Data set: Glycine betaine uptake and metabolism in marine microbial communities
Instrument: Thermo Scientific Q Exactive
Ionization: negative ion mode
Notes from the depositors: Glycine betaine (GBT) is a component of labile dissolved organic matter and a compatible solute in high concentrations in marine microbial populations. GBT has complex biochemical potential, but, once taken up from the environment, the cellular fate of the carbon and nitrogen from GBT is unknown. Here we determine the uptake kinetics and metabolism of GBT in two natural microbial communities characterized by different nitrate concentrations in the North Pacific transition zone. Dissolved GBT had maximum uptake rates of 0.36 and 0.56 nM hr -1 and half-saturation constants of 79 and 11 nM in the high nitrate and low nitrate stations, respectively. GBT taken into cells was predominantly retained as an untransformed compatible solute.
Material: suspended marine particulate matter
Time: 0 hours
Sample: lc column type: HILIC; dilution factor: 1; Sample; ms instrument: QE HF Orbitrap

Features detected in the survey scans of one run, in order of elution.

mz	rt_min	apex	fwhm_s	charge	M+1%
114.019	5.74	1.4e5	15	-	-
114.935	5.77	6.2e5	20	-	-
128.034	5.77	8.8e4	6	-	-
227.953	5.79	2.1e5	24	-	-
112.998	5.79	1.7e5	10	-	-
171.067	5.80	6.7e5	4	-	-
105.045	5.80	6.4e5	6	-	-
130.040	5.80	6.4e5	6	-	-
159.067	5.80	5.3e5	8	-	-
96.056	5.80	1.9e5	25	-	-
189.078	5.80	1.7e5	13	-	-
162.078	5.80	1.3e5	6	-	-
135.067	5.80	1.2e5	6	-	-
61.017	5.82	5.6e5	23	-	-
95.979	5.82	1.6e5	21	-	-
101.060	5.84	2.7e5	10	-	-
325.185	5.85	1.4e5	21	-	-
96.969	5.87	9.5e4	5	-	-
96.008	5.87	9.3e4	10	-	-
61.005	5.88	2.6e5	14	-	-
90.970	5.88	1.3e5	25	-	-
61.027	5.91	2.9e5	43	-	-
76.969	5.93	2.6e5	17	-	-
172.007	5.93	1.6e5	22	-	-
102.055	5.93	1.4e5	21	-	-
74.993	5.93	1.2e5	26	-	-
61.027	5.95	3.3e5	19	-	-
157.012	5.96	8.0e4	7	-	-
239.140	5.98	1.3e5	14	-	-
61.998	6.04	2.1e5	21	-	-
87.008	6.04	8.3e4	5	-	-
131.035	6.05	6.9e5	5	-	-
163.062	6.05	6.8e5	4	-	-
148.051	6.05	6.5e5	4	-	-
118.040	6.05	6.1e5	4	-	-
171.067	6.05	5.9e5	5	-	-
105.045	6.05	5.7e5	5	-	-
130.040	6.05	5.6e5	5	-	-
157.051	6.05	5.3e5	5	-	-
159.067	6.05	5.1e5	5	-	-
